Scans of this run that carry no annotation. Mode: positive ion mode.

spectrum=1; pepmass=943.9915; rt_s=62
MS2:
[943.9910 100]
[915.7571 7]
[902.9908 9]
[831.6351 13]
[828.0082 7]
[824.4366 17]
[746.3467 10]
[737.7473 11]
[701.9069 18]
[678.9020 11]
[676.8419 17]
[671.8110 5]
[657.4863 14]
[635.0123 9]
[633.0416 8]
[411.4562 19]
[391.8931 8]
[248.0982 14]

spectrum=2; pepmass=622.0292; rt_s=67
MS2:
[622.0298 100]
[558.0280 6]
[540.0021 20]
[535.1555 11]
[530.1206 10]
[493.9198 6]
[490.7371 6]
[484.9086 4]
[476.0072 8]
[465.9682 9]
[435.9495 7]
[435.8620 9]
[416.4967 8]
[412.8542 7]
[393.9732 16]
[383.9429 6]
[376.9924 6]
[340.0160 8]
[311.9510 8]
[276.0399 4]
[271.0201 8]
[249.2447 8]

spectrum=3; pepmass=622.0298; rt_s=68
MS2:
[622.0331 100]
[570.9798 6]
[558.0236 25]
[554.7118 14]
[543.0087 8]
[540.0140 26]
[528.1297 9]
[486.8743 13]
[480.9956 9]
[480.9615 9]
[477.9838 16]
[476.0032 9]
[434.1023 7]
[389.9528 8]
[377.9536 9]
[372.9703 13]
[370.1615 6]
[357.9203 10]
[345.0616 9]
[331.9485 7]
[232.9120 7]
[225.1121 14]

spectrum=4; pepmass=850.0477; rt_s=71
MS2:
[809.0107 8]
[808.0024 100]
[792.1927 4]
[696.8248 8]
[680.7405 10]
[675.9816 6]
[576.9282 7]
[547.0284 7]
[546.9265 8]
[540.7733 8]
[514.9930 8]
[510.0034 6]
[495.2132 7]
[494.9008 7]
[486.9470 6]
[464.8407 10]
[461.7489 6]
[422.0235 14]
[335.9934 10]
[313.0778 7]
[222.0831 5]

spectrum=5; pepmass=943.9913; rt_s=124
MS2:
[943.9834 100]
[922.9982 10]
[804.6347 15]
[794.7521 8]
[777.7796 17]
[748.0609 7]
[734.9967 15]
[721.3725 10]
[707.0395 19]
[698.7529 11]
[672.7578 7]
[642.1114 11]
[633.0628 13]
[614.8174 12]
[517.9719 5]
[474.8872 6]
[343.1974 11]
[256.8126 10]

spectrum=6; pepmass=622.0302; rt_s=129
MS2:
[622.0306 100]
[618.6458 8]
[585.2488 5]
[543.0060 4]
[541.1886 5]
[534.0226 8]
[498.2123 10]
[492.9855 5]
[487.9170 10]
[481.1855 6]
[477.9913 11]
[416.0155 9]
[412.7609 8]
[412.0400 12]
[370.2003 10]
[362.9326 10]
[354.9319 7]
[353.9538 4]
[310.9161 10]
[307.9786 12]
[262.9865 8]
[185.0390 7]

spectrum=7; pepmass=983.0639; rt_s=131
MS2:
[980.0053 9]
[924.0056 8]
[922.9936 16]
[922.0112 100]
[813.7939 10]
[812.1229 11]
[787.8820 5]
[768.0325 16]
[764.6473 5]
[751.6063 5]
[742.9073 7]
[741.7160 12]
[646.0275 17]
[643.8251 7]
[605.1876 8]
[557.4887 9]
[525.9973 4]
[395.2808 11]

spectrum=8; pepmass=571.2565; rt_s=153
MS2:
[523.0189 12]
[470.5402 11]
[467.2384 16]
[380.9785 20]
[376.8602 13]
[357.0512 14]
[343.0848 17]
[342.9704 13]
[341.2376 10]
[336.1226 11]
[331.2014 13]
[322.0526 9]
[304.1272 14]
[303.0853 10]
[302.0737 20]
[301.0719 100]
[293.1756 19]
[292.1534 8]
[291.1538 18]
[229.0294 11]
[216.8889 10]
[208.0110 17]

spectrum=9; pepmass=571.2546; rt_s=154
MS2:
[553.2081 5]
[511.1909 5]
[490.1690 6]
[468.1975 5]
[445.0728 5]
[380.0936 4]
[371.0609 4]
[345.0041 5]
[305.1322 4]
[303.0712 17]
[302.0749 20]
[301.1342 5]
[301.0713 100]
[299.1116 7]
[294.1767 6]
[293.1726 39]
[291.1864 4]
[291.1522 7]
[290.9290 5]
[276.0356 4]
[251.1665 5]
[248.1287 7]

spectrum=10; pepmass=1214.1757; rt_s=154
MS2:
[1165.1687 7]
[1082.5529 4]
[965.9342 5]
[943.9902 28]
[865.8583 8]
[852.8286 4]
[697.2111 5]
[510.1127 6]
[295.1796 4]
[294.1741 19]
[293.2819 6]
[293.1730 100]
[291.1555 17]

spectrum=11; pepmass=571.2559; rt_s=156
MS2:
[415.0493 5]
[303.0625 6]
[302.0742 16]
[301.0727 100]
[294.1693 8]
[293.1708 79]
[226.0225 4]

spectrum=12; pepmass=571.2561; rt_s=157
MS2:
[303.0653 7]
[302.0768 14]
[301.0728 100]
[294.1720 10]
[293.1708 37]

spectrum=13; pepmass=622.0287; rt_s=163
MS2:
[622.0306 100]
[594.1674 7]
[558.0259 11]
[551.1646 8]
[550.9584 8]
[541.0062 10]
[540.0108 21]
[519.1016 7]
[477.9889 7]
[439.1481 6]
[435.1541 7]
[433.6906 12]
[433.0617 7]
[406.1471 7]
[406.0714 8]
[395.0318 7]
[376.9148 7]
[351.1060 7]
[337.1984 12]
[326.9797 9]
[283.0617 6]
[265.0751 11]

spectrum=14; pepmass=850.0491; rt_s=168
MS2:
[809.0009 22]
[808.0016 100]
[799.8812 7]
[681.0148 9]
[678.1376 11]
[676.0376 9]
[675.2247 9]
[635.8658 9]
[626.9462 11]
[611.5754 12]
[610.7347 9]
[593.9738 9]
[593.2209 11]
[591.8981 8]
[528.7268 10]
[511.1234 7]
[503.0093 8]
[481.0586 12]
[377.1336 14]
[305.1361 17]
[293.1722 9]
[175.0341 9]

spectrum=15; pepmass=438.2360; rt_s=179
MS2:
[438.2347 100]
[359.8620 16]
[326.9928 17]
[322.0668 12]
[319.9914 21]
[310.9798 15]
[305.1841 16]
[298.2076 27]
[295.1188 12]
[288.9526 19]
[287.0069 21]
[279.0655 16]
[270.8017 22]
[249.9250 17]
[241.1020 14]
[239.1227 20]
[221.9446 12]
[221.1375 15]
[216.9749 19]
[204.0663 19]
[187.0653 13]
[179.0554 15]

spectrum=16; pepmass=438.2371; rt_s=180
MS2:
[438.2379 100]
[420.0952 17]
[405.1729 21]
[365.0140 18]
[351.0172 19]
[346.9646 18]
[334.9001 14]
[331.1604 14]
[321.2142 16]
[290.9479 23]
[274.0283 30]
[262.8823 19]
[262.0630 20]
[256.8582 15]
[245.1581 24]
[243.0996 16]
[239.1427 17]
[229.0067 17]
[225.0685 24]
[220.0599 16]
[204.0661 20]
[182.0946 13]

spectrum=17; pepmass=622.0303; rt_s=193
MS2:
[622.0325 100]
[577.3418 7]
[559.0189 8]
[558.0081 7]
[556.3166 13]
[540.0054 24]
[523.0158 6]
[493.1962 7]
[493.0650 8]
[492.8435 6]
[477.9834 9]
[474.0374 9]
[459.0997 10]
[458.0839 6]
[455.9968 10]
[404.9435 5]
[402.9786 7]
[399.9348 8]
[352.1517 5]
[270.0181 8]
[213.1231 6]
[192.1273 11]

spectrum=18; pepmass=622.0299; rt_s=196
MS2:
[622.0309 100]
[615.0412 12]
[585.5329 17]
[540.0147 15]
[517.7728 10]
[503.1426 13]
[492.0313 14]
[476.0107 10]
[473.1508 10]
[469.5524 13]
[455.4296 10]
[433.6796 17]
[421.0970 10]
[413.2026 12]
[407.0537 10]
[373.9673 14]
[355.9485 13]
[327.0076 11]
[309.0523 10]
[227.9607 11]
[220.0972 11]
[204.0720 11]

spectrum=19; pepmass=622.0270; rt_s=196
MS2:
[622.0300 100]
[562.1970 10]
[558.0084 15]
[540.0146 15]
[539.1398 12]
[535.1525 10]
[502.1695 9]
[478.0030 10]
[477.1773 9]
[436.0993 13]
[422.0606 11]
[392.8433 16]
[373.9576 11]
[339.2261 11]
[337.1085 18]
[326.1967 9]
[313.1083 11]
[283.1369 10]
[236.1496 11]
[231.0961 9]
[205.0700 10]
[197.1345 13]

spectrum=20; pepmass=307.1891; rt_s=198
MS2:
[307.1906 100]
[290.1791 8]
[289.1729 26]
[275.1613 39]
[268.9479 10]
[250.0767 9]
[235.2143 5]
[220.9227 8]
[202.1051 18]
[201.0087 13]
[192.0653 11]

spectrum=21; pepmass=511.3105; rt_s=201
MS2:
[457.1252 10]
[446.1132 12]
[436.2133 11]
[416.0866 16]
[405.9634 11]
[349.0507 10]
[340.0973 20]
[337.0334 11]
[335.1029 11]
[323.2408 11]
[321.9771 12]
[295.0916 11]
[282.0833 14]
[275.1784 14]
[270.0612 12]
[250.0722 12]
[215.1203 15]
[214.1274 11]
[213.1232 100]
[211.1451 12]
[209.1366 11]
[209.0695 9]

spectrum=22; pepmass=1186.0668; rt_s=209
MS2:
[1146.4498 12]
[1046.6323 10]
[979.8002 21]
[964.9825 11]
[944.0123 36]
[922.0214 10]
[911.1883 12]
[883.1651 14]
[864.0889 15]
[849.1180 17]
[842.6609 18]
[803.0078 20]
[733.0006 18]
[717.1950 14]
[672.0468 11]
[625.1185 15]
[527.1558 19]
[433.2299 11]
[283.0749 12]
[274.1221 12]
[266.0768 27]
[265.0689 100]

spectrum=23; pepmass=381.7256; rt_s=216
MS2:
[379.1771 100]
[364.1396 30]
[359.1747 47]
[352.1807 40]
[345.1007 40]
[339.3952 45]
[338.0110 30]
[337.6750 36]
[293.1463 33]
[272.1292 40]
[259.1285 54]
[249.1213 45]
[246.1121 37]
[233.9386 48]
[233.0720 40]
[230.9049 42]
[223.1189 29]
[221.1413 41]
[214.1319 29]
[199.1008 32]
[179.0479 32]
[175.0792 50]

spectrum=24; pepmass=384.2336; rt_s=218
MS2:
[376.0455 4]
[368.2037 6]
[355.1003 7]
[346.8152 5]
[337.3540 5]
[307.1730 4]
[300.9328 5]
[289.1046 7]
[249.0490 5]
[226.0671 7]
[223.1553 6]
[212.9359 5]
[205.1323 100]
[184.1547 15]
[183.1496 43]
[180.0036 9]
[178.1194 14]

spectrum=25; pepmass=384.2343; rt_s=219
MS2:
[314.9661 4]
[248.1198 5]
[226.1095 4]
[207.9883 4]
[205.1315 100]
[184.1541 24]
[183.1488 39]
[178.1141 9]

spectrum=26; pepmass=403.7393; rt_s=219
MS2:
[387.0208 62]
[360.1753 45]
[358.9983 51]
[350.6802 53]
[341.2360 50]
[339.1196 60]
[320.1118 62]
[314.1419 53]
[287.0411 46]
[277.1776 57]
[263.0351 48]
[261.1239 100]
[246.0571 99]
[240.1104 90]
[235.0773 58]
[224.8271 78]
[221.1139 60]
[218.0989 75]
[211.9737 69]
[207.0529 44]
[196.0919 59]
[177.1084 47]

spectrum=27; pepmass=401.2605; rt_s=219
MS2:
[399.3151 51]
[387.1330 50]
[381.1806 47]
[376.9656 51]
[371.1049 71]
[358.0155 45]
[337.1646 60]
[319.1083 45]
[319.0656 75]
[305.2052 44]
[305.1534 45]
[301.1004 45]
[294.9388 65]
[282.9157 62]
[277.0876 46]
[267.1162 48]
[261.1374 42]
[252.0721 65]
[237.0738 70]
[230.0382 100]
[221.1137 62]
[188.1063 58]

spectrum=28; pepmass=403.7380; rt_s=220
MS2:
[396.0828 32]
[384.1875 33]
[383.7022 54]
[381.1889 100]
[359.1789 39]
[321.1116 36]
[319.0453 40]
[295.1391 41]
[284.1417 84]
[262.1220 50]
[259.0820 32]
[258.1107 42]
[247.1727 50]
[243.0388 42]
[230.1341 34]
[223.0939 33]
[222.1026 54]
[217.0970 47]
[212.0269 43]
[200.0687 48]
[199.1019 43]
[177.1172 36]

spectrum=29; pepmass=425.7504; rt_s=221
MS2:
[394.1122 56]
[384.1680 60]
[381.6888 58]
[379.0831 56]
[375.1995 64]
[370.1880 51]
[343.1454 53]
[330.1999 54]
[327.1987 60]
[322.9457 64]
[303.1412 52]
[300.1665 83]
[284.6841 95]
[281.9126 57]
[281.1006 55]
[261.1006 74]
[251.1080 53]
[250.0966 67]
[234.1129 70]
[221.1131 73]
[216.9587 100]
[203.0294 69]

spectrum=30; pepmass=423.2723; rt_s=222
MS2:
[421.1909 83]
[406.2657 84]
[403.2269 74]
[365.1505 59]
[363.0964 50]
[360.2173 68]
[347.1395 55]
[338.9883 46]
[334.9742 67]
[333.8704 59]
[302.0785 49]
[296.2000 61]
[293.1432 72]
[291.1596 72]
[285.1866 100]
[277.1891 84]
[262.1248 93]
[248.0869 80]
[240.8888 79]
[239.1538 45]
[233.0708 88]
[171.0542 46]

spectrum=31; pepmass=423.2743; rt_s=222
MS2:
[418.0401 53]
[406.9324 45]
[405.2615 58]
[403.1120 73]
[375.1940 69]
[367.2127 45]
[358.2006 56]
[348.1315 89]
[344.9904 52]
[341.1999 75]
[325.0909 54]
[320.1075 61]
[315.1753 60]
[304.8471 48]
[299.0297 50]
[281.1756 78]
[274.0155 100]
[268.0960 55]
[262.0579 66]
[232.0564 61]
[229.0052 73]
[192.0322 72]

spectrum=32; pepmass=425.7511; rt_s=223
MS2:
[419.2204 58]
[411.1152 64]
[403.2202 68]
[394.1184 70]
[389.0303 73]
[382.2041 67]
[349.1487 100]
[344.9405 62]
[339.2191 59]
[332.1392 78]
[318.1611 59]
[309.1804 58]
[266.0869 68]
[263.0585 82]
[261.0956 70]
[230.0923 62]
[220.9839 67]
[217.1021 54]
[214.0765 58]
[213.0485 63]
[207.1677 92]
[188.8708 93]

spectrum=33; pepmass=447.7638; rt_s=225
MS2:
[432.1938 20]
[431.1280 26]
[425.2159 50]
[423.0779 19]
[410.2057 18]
[393.2184 19]
[382.9608 18]
[372.8554 20]
[343.7917 20]
[328.0225 20]
[305.1673 29]
[300.0293 20]
[287.1499 21]
[277.1663 18]
[274.1807 21]
[261.1564 19]
[257.1508 100]
[245.1267 22]
[217.0939 26]
[215.0204 23]
[213.1318 26]
[209.0636 19]

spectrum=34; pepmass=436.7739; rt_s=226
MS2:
[434.2251 73]
[417.8853 71]
[415.1077 71]
[402.0693 58]
[396.9235 63]
[391.1430 62]
[377.1819 62]
[375.0063 67]
[371.0377 67]
[363.9390 67]
[361.0896 59]
[343.0145 87]
[331.0729 67]
[326.1342 61]
[322.9116 61]
[304.1168 69]
[293.0099 66]
[287.8530 84]
[284.9862 60]
[234.1094 85]
[220.9750 67]
[213.0876 100]

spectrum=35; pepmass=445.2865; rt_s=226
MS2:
[435.2061 53]
[420.2144 57]
[395.0952 58]
[381.1012 67]
[377.0802 56]
[332.2474 53]
[322.0999 53]
[321.1146 72]
[319.1183 56]
[318.0450 80]
[317.9326 59]
[300.1057 68]
[285.1053 61]
[262.1381 56]
[261.1303 53]
[260.0546 100]
[250.1083 64]
[241.0856 64]
[216.1281 59]
[212.1009 51]
[209.0143 55]
[192.0665 67]

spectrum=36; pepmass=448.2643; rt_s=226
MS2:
[394.1528 47]
[391.9877 47]
[368.1453 61]
[335.1212 46]
[328.1582 90]
[328.1226 56]
[306.1519 56]
[287.2243 76]
[286.0507 65]
[257.1476 64]
[254.9874 63]
[248.0851 44]
[242.1688 44]
[239.1361 61]
[221.1401 60]
[207.0468 53]
[203.9666 70]
[195.0630 66]
[188.1102 100]
[179.0491 72]
[177.0935 70]
[166.0896 76]

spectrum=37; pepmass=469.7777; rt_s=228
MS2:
[435.2149 58]
[433.2698 73]
[428.0388 100]
[411.1658 73]
[405.0317 53]
[398.2645 52]
[362.1936 87]
[360.6633 73]
[356.0304 81]
[331.1806 54]
[329.9913 57]
[312.1327 74]
[303.1357 59]
[300.0366 82]
[291.0206 78]
[284.1413 82]
[274.9579 70]
[229.0336 52]
[215.0382 55]
[177.1085 81]

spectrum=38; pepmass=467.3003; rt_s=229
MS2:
[465.2372 100]
[430.2916 67]
[420.2408 64]
[412.9415 54]
[410.0179 51]
[375.2005 56]
[371.1813 56]
[331.1698 88]
[330.8448 64]
[320.9006 50]
[320.1396 79]
[313.1312 68]
[310.9904 62]
[293.9738 65]
[291.0864 94]
[291.0129 80]
[283.1708 54]
[283.1280 59]
[262.1236 65]
[258.0681 73]
[237.0293 68]
[225.1080 62]

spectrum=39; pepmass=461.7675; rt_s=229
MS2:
[432.0347 69]
[419.2143 87]
[396.8862 70]
[382.8488 65]
[376.4640 63]
[369.0527 75]
[358.9640 71]
[351.2102 64]
[346.0741 79]
[336.0859 68]
[326.1955 86]
[323.1353 64]
[303.9716 79]
[292.1546 69]
[288.9294 88]
[275.1773 81]
[268.1716 73]
[257.1652 100]
[254.1183 66]
[219.0476 65]
[195.1209 77]
[188.1049 64]

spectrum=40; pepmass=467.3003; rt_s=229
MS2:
[467.3034 55]
[463.2527 45]
[454.0621 49]
[453.2195 47]
[450.2181 53]
[447.2235 63]
[438.2634 45]
[428.2976 59]
[422.9612 49]
[421.0729 46]
[392.1005 56]
[385.9539 47]
[362.8911 49]
[362.0664 45]
[358.0617 46]
[302.0147 73]
[301.0651 73]
[288.9876 51]
[280.0123 51]
[262.1302 53]
[221.1359 100]
[177.1143 49]

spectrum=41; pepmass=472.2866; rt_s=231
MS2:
[470.2844 27]
[470.2485 100]
[469.2475 54]
[441.2590 32]
[419.2300 29]
[407.9869 27]
[407.0727 27]
[381.1030 29]
[379.2234 27]
[359.2477 32]
[337.0112 31]
[329.9463 48]
[327.1384 32]
[321.2113 44]
[291.1947 33]
[277.0973 41]
[261.0221 47]
[249.1167 33]
[244.0815 24]
[234.1098 24]
[195.1233 27]
[174.0997 33]

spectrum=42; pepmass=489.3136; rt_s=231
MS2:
[443.8433 73]
[372.1859 90]
[370.8734 63]
[362.9371 61]
[336.9027 55]
[333.1889 79]
[330.1375 61]
[322.9285 82]
[306.9586 61]
[298.1398 55]
[284.8955 64]
[277.0932 64]
[257.1504 56]
[257.0726 67]
[256.1320 69]
[252.0283 67]
[221.1413 60]
[215.0936 58]
[203.1166 55]
[201.1768 59]
[199.1217 91]
[177.1093 100]

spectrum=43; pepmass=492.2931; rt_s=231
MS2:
[479.1074 48]
[476.3097 52]
[476.2184 55]
[469.7556 84]
[463.2393 50]
[447.2255 52]
[435.2323 50]
[416.2057 52]
[386.8800 63]
[331.1677 47]
[311.9995 81]
[308.1601 49]
[303.1225 63]
[287.1620 69]
[286.1280 67]
[261.1338 100]
[256.0641 66]
[247.0627 70]
[234.0777 53]
[218.0963 55]
[212.9676 64]
[188.1065 57]

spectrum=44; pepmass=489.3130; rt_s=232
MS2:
[487.3094 100]
[452.9996 64]
[436.2189 64]
[422.0593 64]
[401.8917 100]
[392.1991 67]
[385.9581 68]
[375.1994 60]
[360.8661 62]
[330.9513 88]
[329.1257 59]
[328.2055 67]
[327.9740 68]
[322.0196 65]
[321.0370 68]
[291.1996 61]
[275.0747 59]
[274.1567 61]
[259.0014 80]
[255.1412 81]
[250.0480 80]
[214.0497 73]

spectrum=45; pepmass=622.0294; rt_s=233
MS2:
[622.0237 100]
[601.2104 12]
[573.2484 9]
[554.5508 16]
[540.0129 11]
[517.8569 13]
[510.2191 14]
[507.0603 14]
[503.0204 12]
[482.1682 8]
[477.9984 9]
[448.5042 9]
[440.9385 8]
[393.1497 11]
[383.1270 9]
[333.2210 9]
[306.9352 8]
[304.9296 14]
[299.1097 10]
[272.0671 10]
[245.1240 10]
[242.0912 12]

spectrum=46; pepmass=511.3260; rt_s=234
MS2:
[496.2500 48]
[427.0011 46]
[424.4705 59]
[423.0069 54]
[400.4149 53]
[393.1015 46]
[383.0926 62]
[378.0941 100]
[375.0482 50]
[350.1795 79]
[332.9551 50]
[325.0594 56]
[320.1809 51]
[309.1851 57]
[299.1254 62]
[272.0613 75]
[271.1485 46]
[267.1748 54]
[203.0620 52]
[181.0158 47]
[178.1160 74]
[177.1073 54]

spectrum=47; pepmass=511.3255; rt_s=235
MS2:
[507.2720 67]
[491.7710 81]
[449.2296 56]
[449.1081 73]
[433.9515 64]
[420.2159 65]
[415.9206 99]
[412.9122 80]
[407.0544 84]
[406.6983 59]
[398.2456 62]
[385.2397 60]
[378.9897 73]
[324.0767 72]
[323.9795 62]
[314.9836 69]
[262.0627 77]
[248.0741 100]
[239.1633 56]
[233.0734 84]
[221.1386 81]
[168.1276 69]

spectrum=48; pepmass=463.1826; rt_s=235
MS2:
[463.1806 100]
[448.2382 5]
[448.1589 11]
[447.1512 6]
[440.1063 6]
[437.1608 6]
[382.2530 7]
[377.1972 5]
[323.0661 8]
[318.1599 6]
[317.0175 6]
[312.0593 5]
[292.1290 6]
[287.1358 12]
[280.9571 5]
[277.1800 5]
[236.0827 8]
[227.1416 5]
[211.1095 8]
[199.0345 13]
[195.0242 7]
[173.0829 7]

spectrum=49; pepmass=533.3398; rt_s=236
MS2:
[483.1355 43]
[451.1254 34]
[437.2454 39]
[408.8201 33]
[375.1976 34]
[369.0589 45]
[356.0529 43]
[350.1802 51]
[349.0770 38]
[309.1978 35]
[308.0209 46]
[306.1536 35]
[292.1580 37]
[278.0007 49]
[263.1730 33]
[248.9861 35]
[242.7878 33]
[221.1427 45]
[199.1201 48]
[188.1055 42]
[177.1115 100]
[175.0941 37]

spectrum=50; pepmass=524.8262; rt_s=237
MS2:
[523.2778 100]
[402.9452 42]
[395.4812 33]
[377.1995 35]
[367.6818 45]
[347.1552 35]
[332.9073 44]
[320.9719 48]
[319.8950 59]
[299.1055 34]
[298.9630 45]
[293.2120 33]
[290.1437 43]
[287.1445 37]
[279.0608 33]
[275.1645 53]
[261.0121 33]
[214.0819 34]
[204.1916 54]
[201.0034 36]
[195.0944 36]
[178.1113 54]

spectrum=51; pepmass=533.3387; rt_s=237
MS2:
[524.2828 52]
[511.7844 58]
[498.2830 48]
[463.2725 60]
[459.1544 47]
[402.1017 74]
[393.1949 58]
[378.1200 71]
[339.9705 56]
[336.9687 71]
[332.0561 48]
[321.9383 74]
[319.2282 81]
[317.9376 60]
[301.1417 62]
[265.1649 48]
[262.1272 56]
[243.1206 52]
[240.1146 60]
[221.1361 100]
[199.1278 78]
[194.0551 43]

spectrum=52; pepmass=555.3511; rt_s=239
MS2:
[479.2379 92]
[476.3010 70]
[457.1481 100]
[436.2254 76]
[436.1046 86]
[400.0860 57]
[393.2196 74]
[375.7668 60]
[352.8439 68]
[349.1703 74]
[334.0793 58]
[327.2141 60]
[327.1855 77]
[299.1537 58]
[294.0746 86]
[284.1372 61]
[281.1401 55]
[277.2114 82]
[265.0799 64]
[259.1659 58]
[221.1380 89]
[190.0490 84]

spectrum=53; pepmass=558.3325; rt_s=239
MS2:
[556.2885 66]
[523.2685 68]
[507.2696 57]
[481.2085 52]
[444.4684 100]
[430.1223 50]
[416.9083 51]
[415.0500 55]
[413.4336 67]
[412.1215 50]
[388.8799 49]
[354.0890 64]
[350.6730 61]
[349.1886 65]
[332.1685 66]
[290.0347 72]
[239.9749 57]
[239.1659 55]
[221.1351 98]
[218.1647 61]
[218.0936 62]
[188.1033 72]

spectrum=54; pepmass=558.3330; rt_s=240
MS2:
[558.3356 89]
[547.1523 52]
[525.2776 68]
[514.0821 47]
[493.3070 52]
[486.8833 45]
[449.2119 48]
[445.2641 51]
[405.1880 54]
[397.1895 72]
[395.0651 62]
[386.2012 44]
[380.9939 52]
[369.1146 48]
[343.0688 51]
[343.0102 57]
[301.9052 51]
[297.2070 45]
[284.9273 43]
[226.0495 54]
[219.1256 80]
[188.1084 100]

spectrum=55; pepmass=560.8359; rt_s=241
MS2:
[558.8069 91]
[539.2202 62]
[504.2637 100]
[499.2471 53]
[460.2148 100]
[444.9821 73]
[439.0888 97]
[433.1658 66]
[430.8895 90]
[419.2246 72]
[417.0454 74]
[412.4485 83]
[395.0604 86]
[393.8941 76]
[385.2221 83]
[363.0609 73]
[359.1845 59]
[358.9809 64]
[345.7456 59]
[329.1100 66]
[229.1583 88]
[221.1388 55]

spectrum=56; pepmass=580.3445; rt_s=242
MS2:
[551.1925 49]
[541.0970 59]
[527.0652 64]
[487.2178 44]
[480.3070 48]
[456.9376 52]
[438.2568 50]
[435.2150 46]
[379.1032 47]
[375.2029 42]
[372.7034 43]
[369.3521 50]
[327.1912 40]
[325.7267 59]
[305.1513 79]
[226.0583 72]
[222.1386 51]
[221.1323 100]
[196.9951 50]
[184.0790 61]
[177.1101 55]
[166.0857 46]

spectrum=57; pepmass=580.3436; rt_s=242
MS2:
[578.5575 41]
[571.3342 47]
[556.5718 61]
[539.8303 44]
[527.2451 46]
[510.3463 60]
[480.2509 37]
[476.2114 47]
[475.1552 57]
[470.0538 36]
[460.8658 51]
[452.8503 38]
[430.0849 59]
[396.0502 52]
[349.1853 42]
[327.1973 59]
[310.1877 47]
[288.1535 47]
[278.1577 50]
[265.1600 36]
[221.1382 100]
[177.1047 45]

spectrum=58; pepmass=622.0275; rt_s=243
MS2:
[622.0295 100]
[610.3021 12]
[610.2667 10]
[545.9259 25]
[520.2599 12]
[508.1856 14]
[502.2595 10]
[491.6963 11]
[486.1382 9]
[483.2270 11]
[478.8434 14]
[475.9993 9]
[469.5751 9]
[460.1870 9]
[430.8827 17]
[410.6973 11]
[393.9630 10]
[386.1615 13]
[340.0704 11]
[337.0673 14]
[295.2228 9]
[269.1049 10]

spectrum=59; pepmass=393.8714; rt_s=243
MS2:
[379.1057 14]
[374.9908 12]
[361.0742 10]
[359.9565 8]
[355.9557 9]
[351.2398 8]
[310.9604 13]
[291.1042 11]
[290.8962 9]
[285.1139 11]
[278.1537 10]
[269.1812 7]
[253.1495 8]
[248.9812 9]
[245.1125 15]
[235.1349 10]
[234.1130 100]
[222.0543 11]
[199.1084 13]
[189.0480 17]
[183.0767 9]
[178.0537 21]

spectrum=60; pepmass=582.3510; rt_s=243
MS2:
[580.3147 45]
[580.2387 52]
[579.8135 100]
[579.3015 57]
[567.3059 50]
[558.9927 55]
[557.8053 42]
[503.0040 41]
[469.9243 45]
[459.1465 46]
[456.0947 46]
[435.2238 46]
[419.1050 44]
[395.9963 48]
[389.8203 40]
[366.7188 41]
[352.1184 50]
[350.9487 68]
[261.0429 43]
[221.1347 51]
[221.0962 48]
[177.1107 60]

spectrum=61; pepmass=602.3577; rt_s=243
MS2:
[591.3505 59]
[567.2935 62]
[551.3156 66]
[530.3091 63]
[526.2829 86]
[479.2756 100]
[473.8120 67]
[444.9087 75]
[436.9110 82]
[419.2152 60]
[388.9940 82]
[378.9655 71]
[370.9361 71]
[369.9810 58]
[367.1876 76]
[319.1933 87]
[305.1579 62]
[290.1366 85]
[235.0257 73]
[222.0913 74]
[221.1330 67]
[177.1091 65]

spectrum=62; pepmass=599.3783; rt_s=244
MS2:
[579.2840 89]
[569.3138 84]
[564.1143 85]
[557.1704 81]
[543.0176 80]
[523.2749 73]
[517.8873 72]
[507.6920 78]
[505.0204 100]
[479.2451 68]
[434.2266 73]
[410.9562 65]
[397.2424 62]
[393.2024 69]
[363.1313 70]
[362.0482 75]
[315.0434 82]
[309.1982 64]
[308.1045 93]
[264.9321 82]
[238.1734 94]
[221.1335 76]

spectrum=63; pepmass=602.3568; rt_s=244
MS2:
[586.2980 40]
[582.3192 30]
[569.3002 50]
[529.8071 31]
[509.0476 37]
[505.2738 30]
[479.2386 36]
[472.8366 30]
[461.1819 33]
[445.0020 29]
[439.1070 37]
[433.9904 43]
[424.4421 40]
[370.9842 36]
[359.1530 30]
[357.0895 47]
[337.1988 43]
[327.2082 44]
[230.1548 31]
[221.1371 51]
[188.1019 100]
[177.1121 64]

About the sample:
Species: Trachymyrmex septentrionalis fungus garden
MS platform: maXis
Study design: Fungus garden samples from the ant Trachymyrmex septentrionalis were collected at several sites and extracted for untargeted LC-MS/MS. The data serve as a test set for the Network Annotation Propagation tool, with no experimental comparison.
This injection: method: C18 reversed phase, ESI, maXis Q-TOF; extract: dichloromethane/methanol; material: fungus garden
Data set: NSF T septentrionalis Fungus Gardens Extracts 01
